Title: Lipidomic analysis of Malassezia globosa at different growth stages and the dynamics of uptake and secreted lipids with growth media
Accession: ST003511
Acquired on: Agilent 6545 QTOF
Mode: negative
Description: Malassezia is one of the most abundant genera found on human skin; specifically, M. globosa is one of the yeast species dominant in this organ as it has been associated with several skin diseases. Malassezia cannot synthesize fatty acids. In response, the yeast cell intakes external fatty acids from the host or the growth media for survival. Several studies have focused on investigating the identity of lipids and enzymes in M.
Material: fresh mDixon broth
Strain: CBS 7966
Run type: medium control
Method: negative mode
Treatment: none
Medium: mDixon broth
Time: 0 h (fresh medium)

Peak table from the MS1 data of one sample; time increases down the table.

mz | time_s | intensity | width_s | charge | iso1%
129.021 | 948 | 1.9e3 | 4 | - | -
206.014 | 948 | 1.3e3 | 12 | - | -
175.874 | 949 | 1.0e3 | 14 | - | -
139.007 | 950 | 1.4e3 | 7 | - | -
530.321 | 950 | 2.3e3 | 42 | - | -
817.181 | 950 | 1.3e3 | 4 | 1 | 61
743.142 | 951 | 1.8e3 | 4 | 1 | 70
657.394 | 951 | 2.0e3 | 8 | 1 | 67
815.181 | 951 | 1.5e3 | 4 | 1 | 74
128.999 | 952 | 1.5e3 | 16 | - | -
234.027 | 952 | 1.7e3 | 12 | - | -
175.021 | 953 | 1.8e3 | 5 | - | -
1107.278 | 954 | 1.3e3 | 5 | 1 | 85
248.024 | 955 | 2.0e3 | 2 | - | -
129.003 | 956 | 1.0e3 | 3 | - | -
563.507 | 956 | 1.1e3 | 5 | 1 | 47
162.007 | 957 | 1.5e3 | 3 | - | -
170.833 | 958 | 1.5e3 | 17 | - | -
218.032 | 958 | 1.5e3 | 6 | - | -
201.056 | 958 | 1.1e3 | 7 | - | -
192.015 | 959 | 1.1e3 | 6 | - | -
176.005 | 959 | 1.0e3 | 4 | - | -
203.035 | 960 | 1.0e3 | 8 | - | -
247.024 | 961 | 1.4e3 | 6 | - | -
255.234 | 961 | 1.2e3 | 5 | - | -
145.050 | 961 | 1.2e3 | 5 | - | -
107.025 | 962 | 1.0e3 | 4 | - | -
104.997 | 965 | 2.6e3 | 13 | - | -
221.009 | 965 | 1.1e3 | 6 | - | -
516.324 | 966 | 3.2e3 | 60 | - | -
161.024 | 966 | 1.0e3 | 1 | - | -
104.001 | 966 | 1.4e3 | 2 | - | -
148.008 | 968 | 1.7e3 | 2 | - | -
129.000 | 969 | 1.2e3 | 7 | - | -
118.996 | 969 | 1.0e3 | 4 | - | -
219.011 | 969 | 1.1e3 | 8 | - | -
156.014 | 969 | 2.0e3 | 5 | - | -
513.329 | 969 | 1.9e3 | 11 | - | -
817.179 | 970 | 1.0e3 | 8 | - | -
189.022 | 970 | 1.0e3 | 10 | - | -
173.010 | 971 | 1.3e3 | 3 | - | -
815.181 | 971 | 1.2e3 | 9 | - | -
816.180 | 971 | 1.2e3 | 5 | - | -
218.053 | 972 | 1.2e3 | 6 | - | -
220.028 | 972 | 1.2e3 | 6 | - | -
139.007 | 973 | 1.6e3 | 5 | - | -
112.007 | 974 | 1.6e3 | 8 | - | -
160.011 | 975 | 1.0e3 | 5 | - | -
118.997 | 977 | 1.1e3 | 4 | - | -
1220.135 | 978 | 2.1e3 | 7 | - | -
192.015 | 978 | 1.1e3 | 12 | - | -
335.013 | 978 | 1.0e3 | 17 | - | -
1217.136 | 979 | 2.6e3 | 6 | 1 | 109
1055.046 | 979 | 1.1e3 | 8 | - | -
1056.047 | 979 | 1.2e3 | 7 | 1 | 90
177.001 | 980 | 1.3e3 | 5 | - | -
1221.134 | 981 | 1.6e3 | 7 | - | -
174.024 | 981 | 1.2e3 | 8 | - | -
1064.250 | 981 | 1.1e3 | 3 | - | -
201.056 | 981 | 1.1e3 | 7 | - | -
248.025 | 982 | 1.7e3 | 15 | - | -
245.028 | 983 | 1.1e3 | 4 | - | -
247.024 | 983 | 1.5e3 | 15 | - | -
132.013 | 984 | 2.2e3 | 10 | - | -
217.035 | 985 | 1.0e3 | 6 | - | -
558.332 | 986 | 1.4e3 | 16 | - | -
116.025 | 988 | 1.2e3 | 14 | - | -
193.011 | 989 | 1.1e3 | 5 | - | -
1027.868 | 989 | 1.2e3 | 9 | - | -
160.009 | 989 | 1.1e3 | 7 | - | -
233.009 | 990 | 2.8e3 | 7 | - | -
187.004 | 990 | 2.7e3 | 8 | - | -
1277.102 | 990 | 1.6e3 | 7 | - | -
265.147 | 990 | 1.2e3 | 5 | - | -
293.180 | 990 | 2.4e3 | 12 | - | -
265.149 | 990 | 1.4e3 | 10 | - | -
490.319 | 990 | 1.2e3 | 11 | - | -
1175.779 | 990 | 1.2e3 | 11 | - | -
1010.132 | 990 | 1.1e3 | 8 | - | -
730.621 | 990 | 1.1e3 | 14 | - | -
1280.102 | 990 | 1.5e3 | 9 | 1 | 79
161.004 | 990 | 1.4e3 | 6 | - | -
471.383 | 990 | 1.2e3 | 11 | - | -
177.016 | 990 | 1.0e3 | 13 | - | -
231.013 | 991 | 1.3e3 | 6 | - | -
1278.103 | 991 | 1.9e3 | 9 | - | -
255.234 | 991 | 1.3e3 | 1 | - | -
1085.131 | 991 | 2.7e3 | 6 | 1 | 87
1237.147 | 991 | 2.4e3 | 4 | - | -
246.027 | 991 | 1.4e3 | 8 | - | -
1176.181 | 991 | 1.1e3 | 11 | - | -
1239.146 | 991 | 1.0e3 | 6 | 1 | 54
313.078 | 991 | 1.0e3 | 7 | - | -
1087.129 | 992 | 3.2e3 | 6 | 1 | 55
1146.098 | 992 | 2.1e3 | 5 | 1 | 82
443.350 | 992 | 1.3e3 | 13 | - | -
1145.099 | 992 | 1.8e3 | 5 | - | -
451.294 | 992 | 2.6e3 | 6 | - | -
1235.146 | 992 | 1.8e3 | 5 | 1 | 115
1238.146 | 992 | 1.6e3 | 4 | - | -
186.007 | 993 | 2.1e3 | 6 | - | -
445.319 | 993 | 1.3e3 | 8 | 1 | 35
1177.180 | 993 | 1.0e3 | 8 | - | -
1148.098 | 993 | 1.4e3 | 5 | - | -
996.081 | 994 | 1.1e3 | 6 | 1 | 98
128.002 | 994 | 1.3e3 | 8 | - | -
1265.140 | 994 | 1.2e3 | 6 | 1 | 71
1011.131 | 994 | 1.1e3 | 13 | - | -
995.080 | 995 | 1.3e3 | 10 | - | -
1160.167 | 995 | 1.1e3 | 9 | 1 | 84
132.013 | 995 | 1.8e3 | 23 | - | -
415.322 | 996 | 1.8e3 | 30 | - | -
128.999 | 996 | 1.3e3 | 11 | - | -
154.984 | 997 | 1.0e3 | 3 | - | -
148.008 | 997 | 1.5e3 | 2 | - | -
825.630 | 997 | 1.0e3 | 17 | - | -
109.041 | 998 | 1.3e3 | 4 | - | -
257.937 | 998 | 1.2e3 | 2 | - | -
529.323 | 998 | 1.1e3 | 45 | - | -
657.515 | 999 | 1.9e3 | 6 | - | -
129.002 | 999 | 1.2e3 | 8 | - | -
727.503 | 999 | 2.7e3 | 6 | 1 | 65
146.012 | 999 | 1.8e3 | 15 | - | -
726.505 | 1000 | 1.5e3 | 6 | - | -
168.836 | 1000 | 1.1e3 | 1 | - | -
255.233 | 1001 | 1.6e3 | 3 | - | -
658.518 | 1001 | 1.0e3 | 8 | - | -
145.049 | 1001 | 1.0e3 | 4 | - | -
239.060 | 1001 | 2.3e3 | 7 | - | -
247.024 | 1001 | 1.6e3 | 3 | - | -
505.318 | 1001 | 1.2e3 | 10 | - | -
165.041 | 1001 | 2.2e3 | 6 | 1 | 20
104.001 | 1001 | 1.4e3 | 9 | - | -
223.028 | 1002 | 1.4e3 | 7 | - | -
134.895 | 1002 | 1.1e3 | 5 | - | -
313.079 | 1002 | 1.8e3 | 7 | - | -
1315.299 | 1002 | 1.2e3 | 6 | 1 | 106
461.329 | 1003 | 1.1e3 | 2 | - | -
220.028 | 1004 | 1.1e3 | 6 | - | -
335.013 | 1004 | 1.0e3 | 8 | - | -
235.023 | 1005 | 1.4e3 | 5 | - | -
128.999 | 1005 | 1.7e3 | 3 | - | -
501.323 | 1006 | 1.1e3 | 18 | - | -
102.005 | 1006 | 1.1e3 | 5 | - | -
247.061 | 1006 | 1.2e3 | 5 | - | -
182.988 | 1006 | 1.1e3 | 13 | - | -
1026.164 | 1006 | 1.1e3 | 5 | - | -
503.323 | 1006 | 1.0e3 | 4 | - | -
193.011 | 1007 | 1.1e3 | 2 | - | -
559.329 | 1008 | 1.7e3 | 19 | - | -
175.874 | 1008 | 1.1e3 | 5 | - | -
452.296 | 1008 | 1.1e3 | 2 | - | -
1177.180 | 1008 | 2.3e3 | 5 | - | -
1179.180 | 1008 | 1.2e3 | 4 | 1 | 50
1089.128 | 1008 | 1.4e3 | 7 | - | -
1175.179 | 1009 | 1.9e3 | 6 | 1 | 104
217.015 | 1010 | 1.1e3 | 3 | - | -
247.023 | 1011 | 1.2e3 | 9 | - | -
1226.288 | 1011 | 2.1e3 | 4 | - | -
161.004 | 1011 | 1.4e3 | 2 | - | -
1158.298 | 1011 | 1.4e3 | 5 | - | -
186.956 | 1011 | 1.2e3 | 4 | - | -
1157.295 | 1011 | 1.1e3 | 5 | - | -
1257.295 | 1012 | 1.7e3 | 3 | 1 | 71
134.865 | 1012 | 1.5e3 | 4 | - | -
219.028 | 1012 | 1.4e3 | 7 | - | -
1201.288 | 1012 | 1.1e3 | 4 | 1 | 72
1255.297 | 1012 | 1.2e3 | 5 | 1 | 84
460.331 | 1012 | 1.1e3 | 10 | - | -
255.233 | 1012 | 1.1e3 | 6 | - | -
221.024 | 1012 | 1.0e3 | 15 | - | -
1159.296 | 1013 | 1.5e3 | 5 | 1 | 53
1256.294 | 1013 | 1.4e3 | 5 | - | -
174.024 | 1013 | 1.3e3 | 8 | - | -
145.049 | 1014 | 1.0e3 | 10 | - | -
1197.236 | 1015 | 1.1e3 | 5 | - | -
1199.238 | 1016 | 1.4e3 | 5 | 1 | 66
1198.238 | 1016 | 1.1e3 | 6 | - | -
217.013 | 1017 | 1.2e3 | 2 | - | -
415.321 | 1018 | 1.5e3 | 3 | - | -
1056.048 | 1018 | 1.9e3 | 5 | 1 | 104
147.065 | 1019 | 1.0e3 | 3 | - | -
1055.046 | 1019 | 2.0e3 | 6 | - | -
192.016 | 1020 | 1.2e3 | 6 | - | -
116.026 | 1021 | 1.2e3 | 8 | - | -
1178.180 | 1023 | 2.1e3 | 10 | - | -
193.011 | 1023 | 1.0e3 | 4 | - | -
1175.181 | 1024 | 2.2e3 | 11 | 1 | 105
1179.179 | 1024 | 1.5e3 | 5 | - | -
223.028 | 1025 | 1.0e3 | 15 | - | -
119.025 | 1025 | 1.1e3 | 1 | - | -
247.027 | 1025 | 1.1e3 | 6 | - | -
234.027 | 1026 | 1.3e3 | 8 | - | -
443.319 | 1027 | 1.1e3 | 3 | - | -
162.007 | 1027 | 1.1e3 | 4 | - | -
714.624 | 1028 | 1.5e3 | 3 | 1 | 39
133.010 | 1028 | 2.4e3 | 15 | - | -
160.010 | 1029 | 1.4e3 | 9 | - | -
713.623 | 1029 | 3.0e3 | 6 | 1 | 52
257.938 | 1029 | 1.1e3 | 9 | - | -
490.320 | 1029 | 1.1e3 | 8 | - | -
247.025 | 1030 | 1.1e3 | 8 | - | -
116.928 | 1032 | 1.4e3 | 4 | - | -
247.061 | 1033 | 1.3e3 | 9 | - | -
429.304 | 1033 | 1.6e3 | 9 | - | -
161.003 | 1033 | 1.0e3 | 2 | - | -
429.284 | 1033 | 1.0e3 | 2 | - | -
156.014 | 1034 | 1.5e3 | 3 | - | -
532.324 | 1034 | 1.1e3 | 3 | - | -
142.925 | 1035 | 1.6e3 | 1 | - | -
145.049 | 1035 | 1.3e3 | 5 | - | -
177.016 | 1035 | 1.1e3 | 10 | - | -
219.049 | 1036 | 2.0e3 | 5 | - | -
172.830 | 1036 | 1.2e3 | 8 | - | -
162.007 | 1036 | 1.1e3 | 3 | - | -
936.115 | 1036 | 1.4e3 | 12 | - | -
996.080 | 1037 | 1.8e3 | 6 | - | -
998.077 | 1037 | 1.1e3 | 5 | 1 | 60
190.019 | 1037 | 1.7e3 | 6 | - | -
233.009 | 1038 | 2.3e3 | 5 | - | -
503.322 | 1038 | 1.2e3 | 18 | - | -
335.013 | 1038 | 1.2e3 | 14 | - | -
1029.161 | 1038 | 1.8e3 | 15 | - | -
501.324 | 1038 | 1.0e3 | 11 | - | -
144.052 | 1039 | 1.1e3 | 3 | - | -
246.065 | 1040 | 1.0e3 | 3 | - | -
935.113 | 1041 | 1.4e3 | 14 | - | -
201.056 | 1041 | 1.1e3 | 5 | - | -
937.112 | 1042 | 1.2e3 | 9 | - | -
461.331 | 1042 | 1.1e3 | 7 | - | -
1221.133 | 1043 | 2.1e3 | 6 | 1 | 52
1055.045 | 1043 | 1.5e3 | 4 | - | -
129.001 | 1044 | 1.1e3 | 7 | - | -
1056.046 | 1044 | 1.3e3 | 6 | - | -
247.026 | 1044 | 1.2e3 | 6 | - | -
1057.046 | 1044 | 1.5e3 | 5 | 1 | 73
474.311 | 1044 | 1.1e3 | 11 | - | -
472.315 | 1045 | 1.4e3 | 2 | - | -
161.004 | 1045 | 1.3e3 | 6 | - | -
607.461 | 1045 | 1.1e3 | 6 | - | -
219.049 | 1046 | 1.9e3 | 7 | - | -
173.010 | 1046 | 1.0e3 | 9 | - | -
149.004 | 1047 | 1.9e3 | 2 | - | -
459.316 | 1047 | 2.2e3 | 8 | - | -
220.027 | 1048 | 1.2e3 | 2 | - | -
429.304 | 1048 | 1.9e3 | 12 | - | -
284.269 | 1049 | 1.0e3 | 5 | - | -
218.053 | 1049 | 1.1e3 | 12 | - | -
246.065 | 1049 | 1.0e3 | 11 | - | -
1162.166 | 1050 | 1.9e3 | 5 | 1 | 57
1014.088 | 1050 | 1.1e3 | 4 | 1 | 88
1175.180 | 1051 | 2.7e3 | 6 | - | -
1179.178 | 1051 | 1.6e3 | 5 | 1 | 70
246.026 | 1053 | 1.1e3 | 5 | - | -
529.324 | 1053 | 1.0e3 | 30 | - | -
517.322 | 1054 | 2.1e3 | 14 | - | -
148.008 | 1054 | 1.1e3 | 4 | - | -
218.929 | 1055 | 1.8e3 | 7 | - | -
235.024 | 1055 | 1.2e3 | 4 | - | -
532.320 | 1056 | 1.4e3 | 24 | - | -
142.925 | 1056 | 1.0e3 | 12 | - | -
174.024 | 1056 | 1.0e3 | 6 | - | -
461.330 | 1056 | 1.7e3 | 2 | - | -
177.001 | 1056 | 1.3e3 | 13 | - | -
557.369 | 1056 | 1.2e3 | 3 | - | -
175.021 | 1056 | 1.2e3 | 13 | - | -
165.041 | 1056 | 3.0e3 | 5 | - | -
104.997 | 1057 | 2.6e3 | 6 | - | -
218.031 | 1057 | 1.5e3 | 11 | - | -
1389.322 | 1057 | 1.4e3 | 5 | 1 | 100
239.060 | 1058 | 2.2e3 | 5 | - | -
129.021 | 1058 | 1.9e3 | 3 | - | -
313.080 | 1058 | 1.6e3 | 9 | - | -
132.923 | 1059 | 3.0e3 | 9 | - | -
154.984 | 1060 | 1.1e3 | 5 | - | -
104.021 | 1060 | 1.0e3 | 7 | - | -
146.012 | 1061 | 1.6e3 | 7 | - | -
935.114 | 1061 | 1.5e3 | 6 | - | -
1282.098 | 1061 | 1.0e3 | 3 | - | -
1097.202 | 1061 | 1.5e3 | 5 | 1 | 102
416.326 | 1061 | 1.5e3 | 4 | - | -
936.114 | 1061 | 1.4e3 | 6 | - | -
937.112 | 1062 | 1.4e3 | 5 | - | -
326.189 | 1064 | 1.2e3 | 12 | - | -
187.003 | 1064 | 2.3e3 | 5 | - | -
128.998 | 1065 | 1.3e3 | 9 | - | -
134.894 | 1065 | 1.3e3 | 4 | - | -
855.710 | 1065 | 1.3e3 | 7 | - | -
262.039 | 1066 | 1.0e3 | 4 | - | -
232.013 | 1066 | 1.4e3 | 8 | - | -
878.134 | 1066 | 1.2e3 | 6 | 1 | 78
161.004 | 1066 | 1.1e3 | 11 | - | -
501.307 | 1067 | 1.1e3 | 7 | - | -
162.007 | 1067 | 1.0e3 | 4 | - | -
876.148 | 1067 | 1.3e3 | 5 | - | -
233.030 | 1068 | 1.2e3 | 1 | - | -
787.076 | 1068 | 1.2e3 | 9 | - | -
877.138 | 1068 | 1.5e3 | 6 | - | -
326.187 | 1068 | 1.3e3 | 5 | - | -
875.147 | 1069 | 1.6e3 | 5 | - | -
246.026 | 1069 | 1.2e3 | 3 | - | -
190.019 | 1069 | 1.6e3 | 16 | - | -
118.996 | 1070 | 1.6e3 | 3 | - | -
206.014 | 1070 | 1.1e3 | 5 | - | -
1028.161 | 1072 | 2.8e3 | 6 | - | -
471.382 | 1072 | 1.5e3 | 14 | - | -
1231.315 | 1072 | 1.1e3 | 5 | 1 | 105
176.020 | 1072 | 1.1e3 | 1 | - | -
443.351 | 1073 | 1.8e3 | 16 | - | -
1300.305 | 1073 | 1.5e3 | 6 | - | -
559.333 | 1073 | 1.1e3 | 3 | - | -
175.874 | 1073 | 1.1e3 | 9 | - | -
935.113 | 1073 | 2.1e3 | 6 | 1 | 83
1029.161 | 1073 | 2.5e3 | 6 | 1 | 41
1305.304 | 1073 | 2.1e3 | 5 | 1 | 54
1098.203 | 1074 | 2.2e3 | 5 | 1 | 95
1097.204 | 1074 | 1.8e3 | 5 | - | -
415.321 | 1074 | 1.7e3 | 22 | - | -
1087.130 | 1074 | 1.2e3 | 15 | 1 | 68
219.028 | 1074 | 1.2e3 | 14 | - | -
1085.132 | 1075 | 1.2e3 | 19 | - | -
461.330 | 1075 | 1.4e3 | 6 | - | -
1271.256 | 1076 | 1.3e3 | 6 | - | -
223.029 | 1077 | 1.8e3 | 7 | - | -
747.618 | 1077 | 1.1e3 | 2 | - | -
1272.255 | 1077 | 1.8e3 | 5 | 1 | 81
175.021 | 1078 | 1.3e3 | 6 | - | -
125.899 | 1078 | 1.0e3 | 5 | - | -
1085.137 | 1079 | 1.0e3 | 2 | - | -
938.112 | 1079 | 1.0e3 | 9 | - | -
501.308 | 1080 | 1.0e3 | 6 | - | -
102.005 | 1081 | 1.3e3 | 3 | - | -
218.032 | 1081 | 1.5e3 | 3 | - | -
192.016 | 1081 | 1.1e3 | 2 | - | -
133.010 | 1082 | 2.6e3 | 6 | - | -
182.988 | 1082 | 1.1e3 | 2 | - | -
1176.180 | 1083 | 1.1e3 | 9 | - | -
233.029 | 1083 | 1.0e3 | 10 | - | -
1161.167 | 1084 | 2.2e3 | 7 | - | -
146.012 | 1084 | 1.8e3 | 4 | - | -
335.012 | 1084 | 1.3e3 | 5 | - | -
219.048 | 1085 | 1.6e3 | 2 | - | -
128.998 | 1085 | 1.2e3 | 4 | - | -
144.052 | 1085 | 1.0e3 | 4 | - | -
107.025 | 1085 | 1.0e3 | 8 | - | -
173.007 | 1086 | 1.0e3 | 2 | - | -
148.008 | 1086 | 1.0e3 | 8 | - | -
170.833 | 1086 | 1.4e3 | 3 | - | -
189.023 | 1086 | 1.1e3 | 16 | - | -
460.315 | 1087 | 2.4e3 | 55 | - | -
145.049 | 1087 | 1.4e3 | 4 | - | -
783.546 | 1087 | 1.1e3 | 6 | - | -
112.006 | 1087 | 1.7e3 | 2 | - | -
684.548 | 1087 | 1.3e3 | 5 | - | -
218.053 | 1087 | 1.0e3 | 11 | - | -
413.310 | 1088 | 1.1e3 | 6 | - | -
1055.046 | 1088 | 1.1e3 | 4 | - | -
533.316 | 1088 | 1.0e3 | 3 | - | -
754.536 | 1088 | 2.5e3 | 4 | - | -
1056.048 | 1088 | 1.2e3 | 8 | 1 | 93
246.065 | 1089 | 1.2e3 | 5 | - | -
116.929 | 1090 | 1.6e3 | 2 | - | -
116.026 | 1090 | 1.0e3 | 6 | - | -
461.329 | 1090 | 1.5e3 | 2 | - | -
501.308 | 1092 | 1.3e3 | 23 | - | -
501.325 | 1092 | 1.2e3 | 2 | - | -
429.305 | 1093 | 1.9e3 | 6 | - | -
1028.164 | 1093 | 1.9e3 | 6 | - | -
191.016 | 1093 | 1.7e3 | 3 | - | -
502.325 | 1093 | 1.0e3 | 34 | - | -
148.008 | 1093 | 1.4e3 | 1 | - | -
490.319 | 1094 | 1.1e3 | 11 | - | -
461.331 | 1095 | 1.4e3 | 2 | - | -
876.147 | 1096 | 1.3e3 | 8 | - | -
129.000 | 1096 | 1.3e3 | 13 | - | -
177.017 | 1096 | 1.0e3 | 14 | - | -
160.008 | 1096 | 1.1e3 | 2 | - | -
1011.875 | 1096 | 2.5e3 | 6 | 1 | 70
458.319 | 1096 | 1.1e3 | 14 | - | -
1280.102 | 1097 | 1.8e3 | 6 | - | -
186.957 | 1097 | 1.4e3 | 3 | - | -
875.147 | 1098 | 2.0e3 | 8 | - | -
172.830 | 1098 | 1.4e3 | 5 | - | -
877.146 | 1098 | 1.2e3 | 8 | - | -
248.972 | 1098 | 1.5e3 | 11 | - | -
162.007 | 1098 | 1.1e3 | 5 | - | -
132.013 | 1099 | 2.0e3 | 3 | - | -
232.013 | 1101 | 1.1e3 | 7 | - | -
531.318 | 1101 | 3.0e3 | 239 | - | -
490.320 | 1101 | 1.1e3 | 3 | - | -
1249.217 | 1102 | 1.4e3 | 5 | 1 | 70
147.064 | 1102 | 1.0e3 | 12 | - | -
235.023 | 1102 | 1.3e3 | 2 | - | -
218.929 | 1103 | 2.4e3 | 7 | - | -
1248.218 | 1103 | 1.0e3 | 19 | - | -
175.874 | 1103 | 1.3e3 | 1 | - | -
246.065 | 1103 | 1.1e3 | 4 | - | -
128.999 | 1104 | 1.2e3 | 2 | - | -
175.021 | 1105 | 1.5e3 | 5 | - | -
935.112 | 1105 | 1.1e3 | 6 | - | -
